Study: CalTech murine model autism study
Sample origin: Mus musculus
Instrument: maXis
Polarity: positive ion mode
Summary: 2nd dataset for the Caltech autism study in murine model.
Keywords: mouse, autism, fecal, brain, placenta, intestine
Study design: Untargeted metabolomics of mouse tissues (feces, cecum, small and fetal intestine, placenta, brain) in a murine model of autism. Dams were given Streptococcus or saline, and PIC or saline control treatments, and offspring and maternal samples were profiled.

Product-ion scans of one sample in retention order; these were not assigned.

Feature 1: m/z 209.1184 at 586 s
(91.059 12%); (92.054 14%); (93.066 10%); (98.974 7%); (102.971 8%); (112.992 12%); (118.074 9%); (119.084 7%)
(128.060 9%); (131.000 42%); (133.102 8%); (142.961 9%); (143.995 8%); (144.086 10%); (149.015 8%); (149.132 7%)
(151.069 9%); (153.022 8%); (162.064 10%); (163.086 17%); (167.022 11%); (167.105 9%); (172.097 11%); (181.107 17%)
(191.173 10%); (205.854 13%); (206.965 8%); (209.118 100%)

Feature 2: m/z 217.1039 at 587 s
(93.071 4%); (109.102 5%); (116.059 11%); (121.105 6%); (128.965 4%); (131.087 8%); (133.987 5%); (134.066 5%)
(140.989 6%); (151.944 4%); (154.995 5%); (162.125 6%); (163.994 5%); (164.146 9%); (164.985 10%); (167.000 7%)
(175.977 4%); (176.978 4%); (179.002 5%); (179.040 5%); (183.113 4%); (188.151 5%); (189.000 5%); (197.046 4%)
(203.183 6%); (210.013 4%); (212.021 5%); (217.101 100%)

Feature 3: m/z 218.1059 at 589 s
(79.053 74%); (81.068 77%); (83.075 74%); (95.086 81%); (109.099 69%); (116.960 48%); (117.067 85%); (121.100 100%)
(142.983 56%); (144.992 50%); (148.976 48%); (150.980 53%); (153.992 50%); (157.011 48%); (162.987 47%); (163.986 92%)
(164.984 69%); (171.082 52%); (177.130 58%); (181.003 52%); (182.068 53%); (183.136 53%); (194.995 87%); (199.153 52%)
(203.144 47%); (213.146 56%); (216.023 50%); (218.107 73%)

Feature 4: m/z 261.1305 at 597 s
(169.152 10%); (182.001 9%); (184.886 10%); (189.003 10%); (194.990 13%); (195.991 8%); (200.991 8%); (206.123 12%)
(219.950 13%); (221.869 6%); (230.127 18%); (230.998 4%); (235.988 10%); (236.880 9%); (259.290 17%); (261.129 100%)

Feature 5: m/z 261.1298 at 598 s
(96.089 9%); (97.100 7%); (155.999 10%); (168.862 9%); (174.952 11%); (214.100 11%); (245.028 6%); (247.119 7%)
(259.281 4%); (261.128 100%)

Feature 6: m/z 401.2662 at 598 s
(85.026 13%); (128.960 11%); (158.969 11%); (171.138 30%); (184.073 81%); (208.030 19%); (229.872 12%); (232.940 11%)
(234.045 14%); (257.014 14%); (290.924 11%); (298.806 11%); (301.953 13%); (367.669 12%); (371.745 21%); (379.233 14%)
(379.742 14%); (380.251 24%); (380.764 26%); (381.301 17%); (389.058 12%); (389.258 20%); (389.770 23%); (390.254 24%)
(390.760 23%); (398.762 19%); (399.307 100%); (401.272 26%)

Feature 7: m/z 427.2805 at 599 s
(83.083 3%); (85.027 15%); (96.086 3%); (132.010 7%); (165.021 3%); (168.990 3%); (184.073 7%); (186.975 4%)
(261.078 4%); (271.216 4%); (283.285 3%); (288.078 3%); (291.188 5%); (302.112 4%); (330.013 4%); (339.288 3%)
(372.038 3%); (386.694 4%); (393.131 3%); (397.725 3%); (401.917 3%); (408.193 3%); (411.311 3%); (416.804 3%)
(417.311 3%); (424.778 13%); (425.279 7%); (427.278 100%)

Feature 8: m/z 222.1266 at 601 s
(86.975 6%); (93.067 13%); (95.083 7%); (98.973 14%); (112.953 6%); (116.979 8%); (119.043 6%); (119.089 7%)
(120.052 6%); (123.057 8%); (123.116 8%); (130.998 15%); (132.007 6%); (133.099 5%); (135.044 7%); (137.057 8%)
(137.963 6%); (151.076 5%); (159.977 6%); (162.042 6%); (167.027 7%); (169.928 7%); (177.087 9%); (178.118 10%)
(181.091 9%); (197.082 8%); (201.039 7%); (222.128 100%)

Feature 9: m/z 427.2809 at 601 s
(85.019 5%); (97.096 4%); (125.001 2%); (144.100 5%); (179.974 4%); (184.070 4%); (185.067 2%); (236.130 2%)
(274.981 3%); (321.230 3%); (323.325 4%); (338.164 3%); (338.245 3%); (346.172 4%); (358.164 4%); (371.775 3%)
(382.332 3%); (385.839 2%); (387.251 2%); (397.755 2%); (416.295 3%); (422.763 3%); (424.268 3%); (424.763 3%)
(425.205 3%); (425.293 8%); (425.352 2%); (427.282 100%)

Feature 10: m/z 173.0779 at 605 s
(115.962 5%); (131.931 25%); (133.926 7%); (149.957 9%); (151.944 9%); (153.958 19%); (156.930 11%); (167.010 9%)
(173.078 100%)

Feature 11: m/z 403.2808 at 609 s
(85.031 3%); (117.958 3%); (121.100 5%); (122.036 4%); (130.033 3%); (184.072 13%); (219.135 3%); (243.123 3%)
(289.175 4%); (298.276 3%); (298.850 4%); (339.725 3%); (360.783 3%); (371.267 5%); (372.750 4%); (375.272 3%)
(380.255 6%); (381.751 3%); (384.263 3%); (389.258 4%); (389.726 7%); (389.755 6%); (390.762 3%); (400.777 9%)
(401.278 19%); (401.318 4%); (401.349 3%); (403.281 100%)

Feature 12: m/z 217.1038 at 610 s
(133.924 5%); (133.971 6%); (154.132 8%); (156.893 9%); (157.014 14%); (159.053 9%); (162.103 5%); (163.140 5%)
(164.982 5%); (166.995 11%); (174.956 7%); (177.019 5%); (188.989 7%); (200.962 11%); (210.102 5%); (217.104 100%)

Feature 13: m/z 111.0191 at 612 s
(78.997 82%); (79.996 15%); (83.998 49%); (87.002 13%); (87.937 26%); (88.004 97%); (89.001 46%); (93.002 24%)
(96.007 19%); (97.010 100%); (97.999 19%); (99.012 21%); (99.857 15%); (100.011 26%); (100.082 21%); (101.010 35%)
(109.019 31%); (111.018 16%)

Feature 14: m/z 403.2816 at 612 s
(97.102 9%); (121.097 7%); (135.112 9%); (143.084 11%); (159.116 11%); (170.973 9%); (184.072 41%); (186.020 10%)
(193.081 11%); (213.029 9%); (221.907 8%); (225.097 8%); (225.168 7%); (237.079 14%); (240.119 9%); (274.145 8%)
(282.046 9%); (301.255 9%); (308.988 8%); (313.251 10%); (371.761 8%); (381.256 8%); (382.248 7%); (389.768 21%)
(401.213 15%); (401.283 29%); (401.346 33%); (403.283 100%)

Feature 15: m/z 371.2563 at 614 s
(109.099 9%); (114.062 8%); (135.006 15%); (143.822 13%); (161.128 17%); (162.940 17%); (185.133 11%); (197.131 8%)
(229.017 8%); (231.134 9%); (241.141 7%); (245.211 8%); (253.877 11%); (280.255 9%); (282.112 8%); (288.873 8%)
(303.902 7%); (308.943 9%); (309.096 8%); (323.939 8%); (331.277 9%); (333.156 8%); (346.217 8%); (363.217 9%)
(369.048 8%); (369.236 9%); (369.296 34%); (371.257 100%)

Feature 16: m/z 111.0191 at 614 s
(77.997 21%); (78.998 80%); (79.999 13%); (88.004 100%); (89.003 48%); (92.004 14%); (97.008 85%); (98.001 29%)
(98.128 9%); (98.998 18%); (99.014 13%); (100.014 19%); (106.013 32%); (109.019 11%); (111.019 20%)

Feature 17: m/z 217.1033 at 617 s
(80.943 8%); (132.957 9%); (133.896 10%); (133.929 8%); (134.093 8%); (145.103 14%); (160.086 9%); (175.962 7%)
(176.956 9%); (217.104 100%)

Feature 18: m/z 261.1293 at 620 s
(80.945 7%); (96.043 6%); (119.950 5%); (135.003 7%); (141.988 5%); (149.013 6%); (164.926 7%); (180.873 11%)
(190.896 8%); (205.050 5%); (207.013 5%); (219.863 6%); (219.886 5%); (236.934 7%); (259.288 7%); (261.129 100%)

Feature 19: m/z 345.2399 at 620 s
(88.041 2%); (108.968 2%); (109.062 3%); (130.060 2%); (132.974 2%); (136.062 3%); (136.958 2%); (156.005 2%)
(160.111 2%); (175.115 2%); (183.135 2%); (184.071 4%); (192.074 2%); (287.239 2%); (300.168 3%); (305.242 2%)
(341.175 2%); (343.190 17%); (343.288 5%); (345.240 100%)

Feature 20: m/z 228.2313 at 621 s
(98.972 8%); (116.955 10%); (130.999 5%); (139.110 8%); (158.007 3%); (184.889 5%); (186.979 7%); (203.854 12%)
(219.131 7%); (225.118 11%); (228.231 100%)

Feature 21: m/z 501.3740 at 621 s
(85.027 4%); (123.034 4%); (174.972 4%); (195.122 4%); (200.067 4%); (232.080 4%); (232.934 4%); (262.929 5%)
(276.840 4%); (285.180 7%); (293.997 5%); (323.974 4%); (328.184 4%); (328.665 5%); (361.135 3%); (381.257 4%)
(385.004 3%); (411.218 5%); (423.723 4%); (437.159 5%); (441.137 4%); (443.126 4%); (463.189 3%); (464.249 3%)
(471.040 4%); (499.306 5%); (499.368 6%); (501.375 100%)

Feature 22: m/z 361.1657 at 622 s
(132.998 14%); (153.020 23%); (157.015 19%); (165.019 22%); (167.008 24%); (174.987 14%); (179.008 30%); (182.994 13%)
(184.984 17%); (185.016 28%); (186.983 20%); (189.004 22%); (203.013 14%); (205.021 18%); (206.982 16%); (210.017 18%)
(210.127 14%); (211.023 14%); (223.024 28%); (225.019 15%); (225.040 25%); (229.037 18%); (249.037 19%); (257.059 15%)
(263.053 18%); (342.250 21%); (359.167 31%); (361.169 100%)

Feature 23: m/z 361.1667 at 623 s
(89.058 11%); (123.042 11%); (140.981 17%); (151.100 22%); (156.990 13%); (169.002 25%); (181.020 21%); (185.008 14%)
(191.035 17%); (203.019 12%); (211.024 24%); (211.080 15%); (221.067 11%); (223.035 14%); (225.041 17%); (227.018 14%)
(229.031 14%); (241.041 13%); (243.053 17%); (249.044 39%); (267.048 19%); (296.237 17%); (314.244 11%); (343.237 13%)
(344.241 11%); (359.184 18%); (359.242 26%); (361.166 100%)

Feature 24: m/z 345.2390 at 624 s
(117.959 8%); (132.991 12%); (137.093 5%); (142.073 7%); (178.052 9%); (184.070 9%); (195.028 6%); (218.064 8%)
(240.231 6%); (251.873 7%); (262.836 7%); (265.261 6%); (269.223 4%); (281.900 5%); (287.035 6%); (305.207 6%)
(318.129 5%); (323.674 5%); (327.209 7%); (342.870 5%); (343.157 6%); (343.193 32%); (343.290 6%); (343.727 3%)
(345.239 100%)

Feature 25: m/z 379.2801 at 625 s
(153.991 10%); (173.041 8%); (173.984 10%); (183.019 7%); (221.153 15%); (262.257 10%); (276.827 5%); (284.958 5%)
(302.790 9%); (319.195 11%); (320.203 9%); (323.133 9%); (332.128 7%); (337.192 15%); (360.910 7%); (363.220 8%)
(376.766 11%); (377.141 6%); (377.192 5%); (379.285 100%)

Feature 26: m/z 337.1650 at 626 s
(97.101 9%); (130.999 7%); (140.984 7%); (151.095 10%); (157.013 7%); (168.979 6%); (169.003 7%); (181.025 27%)
(183.993 7%); (185.010 9%); (186.007 7%); (186.993 8%); (189.000 8%); (198.193 10%); (200.024 9%); (213.014 8%)
(215.087 8%); (225.051 8%); (228.040 8%); (229.026 7%); (254.064 6%); (273.916 6%); (275.077 7%); (292.831 9%)
(319.197 8%); (321.213 9%); (334.163 6%); (337.166 100%)

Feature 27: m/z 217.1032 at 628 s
(98.976 10%); (112.987 7%); (126.966 4%); (131.005 4%); (132.934 5%); (133.928 9%); (135.926 5%); (143.075 4%)
(149.010 5%); (157.022 3%); (173.110 4%); (207.134 18%); (217.102 100%)

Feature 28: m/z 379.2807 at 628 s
(82.067 1%); (83.085 1%); (97.098 1%); (215.137 1%); (243.162 2%); (244.145 1%); (267.118 1%); (283.105 2%)
(293.128 1%); (309.780 2%); (320.193 1%); (321.159 1%); (322.210 4%); (323.188 1%); (337.168 1%); (337.205 2%)
(338.172 1%); (339.158 1%); (339.218 2%); (357.227 1%); (364.321 1%); (376.773 10%); (377.191 3%); (377.224 2%)
(377.270 6%); (377.322 6%); (377.780 1%); (379.281 100%)

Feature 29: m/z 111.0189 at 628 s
(74.942 10%); (79.000 30%); (83.059 11%); (83.998 20%); (84.996 10%); (88.002 55%); (89.001 12%); (91.007 29%)
(94.003 11%); (97.007 100%); (100.011 14%); (109.017 30%)

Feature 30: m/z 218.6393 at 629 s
(82.942 6%); (82.978 5%); (117.016 7%); (130.999 32%); (132.002 7%); (135.926 4%); (146.944 6%); (149.012 28%)
(159.004 5%); (184.905 10%); (194.995 11%); (198.127 29%); (207.135 30%); (217.055 6%); (217.102 100%)

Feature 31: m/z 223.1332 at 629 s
(95.088 9%); (118.041 9%); (131.002 48%); (135.043 10%); (137.961 9%); (149.011 18%); (149.122 18%); (149.136 19%)
(160.948 14%); (163.037 11%); (167.090 18%); (169.940 31%); (181.097 9%); (190.146 15%); (194.129 10%); (200.966 11%)
(203.094 9%); (207.184 11%); (207.211 12%); (223.135 100%)

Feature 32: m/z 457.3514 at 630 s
(85.028 6%); (95.084 12%); (125.098 6%); (128.958 6%); (152.969 7%); (176.061 6%); (181.062 6%); (184.070 11%)
(229.007 6%); (252.044 6%); (282.834 5%); (322.226 6%); (339.218 13%); (339.283 5%); (357.272 7%); (365.078 6%)
(376.121 5%); (376.278 6%); (376.983 7%); (380.086 6%); (383.201 5%); (391.239 6%); (409.281 6%); (412.709 5%)
(413.282 7%); (454.710 7%); (455.270 7%); (457.352 100%)

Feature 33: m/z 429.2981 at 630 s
(85.016 7%); (116.065 6%); (136.996 8%); (140.142 5%); (151.044 7%); (184.072 7%); (195.107 6%); (232.836 6%)
(274.023 6%); (287.060 6%); (287.825 6%); (301.131 10%); (301.165 8%); (302.204 5%); (305.044 8%); (317.834 6%)
(339.986 7%); (354.235 5%); (369.169 6%); (369.209 8%); (377.154 7%); (398.763 6%); (403.774 6%); (405.212 8%)
(427.247 23%); (427.304 29%); (427.374 6%); (429.300 100%)

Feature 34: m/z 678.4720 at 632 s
(81.064 2%); (117.092 2%); (125.000 6%); (166.060 2%); (184.072 100%); (185.021 3%); (185.075 5%); (369.214 4%)
(371.028 2%); (414.946 2%); (675.428 2%); (678.475 57%)

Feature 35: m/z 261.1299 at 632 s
(147.084 8%); (161.092 8%); (163.143 10%); (168.983 9%); (171.134 12%); (204.060 10%); (236.866 5%); (259.277 5%)
(261.133 100%)

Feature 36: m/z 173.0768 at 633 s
(100.940 5%); (130.929 16%); (131.925 6%); (133.927 9%); (150.966 4%); (159.962 10%); (162.974 13%); (171.044 8%)
(173.077 100%)

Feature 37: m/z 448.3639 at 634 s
(85.026 9%); (118.921 7%); (127.107 10%); (136.073 9%); (162.947 8%); (171.138 10%); (172.075 11%); (172.140 11%)
(182.082 8%); (184.071 9%); (239.031 9%); (239.102 8%); (255.019 12%); (282.171 8%); (296.842 8%); (357.695 8%)
(364.148 11%); (398.247 11%); (413.214 11%); (417.799 11%); (424.223 8%); (425.326 11%); (427.328 11%); (429.326 8%)
(430.085 8%); (440.771 8%); (446.801 11%); (448.363 100%)

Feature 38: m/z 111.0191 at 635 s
(78.998 40%); (83.998 6%); (86.997 23%); (88.003 100%); (89.001 35%); (91.008 13%); (97.009 68%); (98.006 12%)
(100.011 47%); (101.006 12%); (106.014 40%); (107.012 25%); (108.849 7%); (109.019 41%)

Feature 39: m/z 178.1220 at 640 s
(94.899 4%); (119.050 18%); (139.922 8%); (153.937 7%); (155.975 8%); (178.124 100%)

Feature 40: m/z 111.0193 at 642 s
(78.999 64%); (79.019 13%); (83.997 12%); (88.004 100%); (91.004 24%); (93.001 6%); (97.010 76%); (97.999 17%)
(98.013 23%); (100.013 49%); (101.010 9%); (106.013 10%); (108.992 12%); (109.023 14%); (111.020 10%)

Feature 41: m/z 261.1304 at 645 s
(80.949 54%); (161.095 62%); (165.110 76%); (177.026 35%); (197.029 32%); (197.113 46%); (199.042 46%); (220.146 100%)
(222.103 54%); (239.958 86%); (259.298 84%)

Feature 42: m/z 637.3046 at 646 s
(115.054 1%); (132.094 2%); (147.115 5%); (159.077 2%); (163.007 2%); (187.009 2%); (189.126 2%); (189.166 2%)
(239.047 5%); (241.059 2%); (260.993 2%); (295.107 2%); (314.925 2%); (337.020 27%); (338.019 4%); (351.989 2%)
(381.974 2%); (393.087 19%); (394.086 2%); (469.119 4%); (499.652 2%); (525.176 18%); (526.184 7%); (556.065 2%)
(581.241 56%); (582.247 20%); (583.253 5%); (637.305 100%)

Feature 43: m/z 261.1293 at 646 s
(80.946 6%); (111.116 6%); (117.955 10%); (135.003 6%); (148.098 7%); (152.962 9%); (217.165 15%); (234.122 7%)
(261.130 100%)

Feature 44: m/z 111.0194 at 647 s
(78.999 33%); (86.999 8%); (88.005 53%); (88.939 14%); (89.002 18%); (92.999 6%); (97.009 100%); (98.000 23%)
(98.090 6%); (100.011 40%); (101.009 19%); (106.015 15%); (109.018 18%); (111.019 9%)

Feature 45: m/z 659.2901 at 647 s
(228.011 8%); (237.048 10%); (241.785 9%); (279.010 8%); (300.292 8%); (315.151 11%); (331.775 8%); (337.247 8%)
(375.195 7%); (398.889 13%); (426.247 8%); (432.752 8%); (441.776 9%); (455.335 12%); (470.705 8%); (499.262 8%)
(526.247 10%); (534.407 11%); (563.537 8%); (581.373 11%); (582.253 14%); (586.857 8%); (598.096 8%); (620.141 8%)
(639.297 8%); (647.641 8%); (657.455 38%); (659.287 100%)

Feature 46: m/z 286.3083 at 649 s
(133.975 14%); (145.962 10%); (151.111 11%); (199.877 15%); (202.897 12%); (215.893 11%); (225.107 8%); (230.869 9%)
(232.862 7%); (233.902 39%); (239.879 11%); (241.868 11%); (243.078 18%); (243.883 17%); (247.879 11%); (255.028 13%)
(261.897 29%); (263.873 11%); (263.932 8%); (264.889 11%); (267.888 14%); (281.907 8%); (284.297 11%); (284.317 9%)
(286.312 100%)

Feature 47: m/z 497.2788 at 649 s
(86.097 6%); (117.960 4%); (184.069 7%); (193.056 3%); (214.995 4%); (217.927 4%); (239.930 4%); (272.096 3%)
(323.002 4%); (340.797 4%); (342.975 4%); (349.999 4%); (365.265 4%); (371.243 5%); (371.759 4%); (386.165 6%)
(398.277 6%); (431.094 3%); (441.206 11%); (449.104 5%); (453.322 3%); (461.420 3%); (474.687 5%); (478.339 4%)
(494.557 16%); (495.347 4%); (495.564 10%); (497.277 100%)

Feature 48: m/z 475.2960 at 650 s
(82.946 10%); (122.008 10%); (131.084 9%); (152.060 9%); (171.114 9%); (192.071 10%); (206.989 12%); (222.092 12%)
(251.001 13%); (251.047 86%); (252.051 28%); (300.809 11%); (307.106 64%); (307.158 10%); (308.107 18%); (332.050 10%)
(343.225 11%); (351.379 13%); (363.169 98%); (364.180 21%); (365.179 10%); (381.121 9%); (395.307 9%); (419.235 100%)
(420.237 29%); (473.323 10%); (473.396 9%); (475.299 98%)

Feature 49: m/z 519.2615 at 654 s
(172.025 6%); (173.131 5%); (251.047 7%); (264.069 4%); (308.114 4%); (313.202 4%); (325.339 5%); (342.193 6%)
(362.770 5%); (363.167 4%); (370.719 5%); (371.265 4%); (390.035 4%); (393.748 9%); (405.374 5%); (424.787 5%)
(427.984 5%); (446.263 4%); (475.301 7%); (478.183 4%); (480.670 4%); (510.301 5%); (516.261 4%); (516.383 10%)
(516.978 6%); (517.317 6%); (517.397 8%); (519.265 100%)

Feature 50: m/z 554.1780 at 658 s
(207.029 41%); (223.062 64%); (224.067 24%); (225.042 45%); (226.041 19%); (265.019 12%); (267.000 22%); (267.999 6%)
(281.051 24%); (282.053 9%); (283.041 10%); (285.009 33%); (286.019 7%); (297.081 21%); (298.081 8%); (299.061 44%)
(300.062 13%); (355.068 57%); (356.072 21%); (357.064 15%); (359.035 6%); (371.097 100%); (372.103 26%); (373.094 14%)
(374.096 8%); (447.113 7%); (519.144 6%); (527.981 7%)

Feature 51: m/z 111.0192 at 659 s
(78.998 88%); (87.004 13%); (88.004 100%); (91.011 15%); (92.875 11%); (92.902 7%); (93.002 14%); (93.108 13%)
(97.008 79%); (97.998 7%); (98.134 6%); (100.013 53%); (100.057 16%); (101.009 18%); (105.933 6%); (109.017 45%)
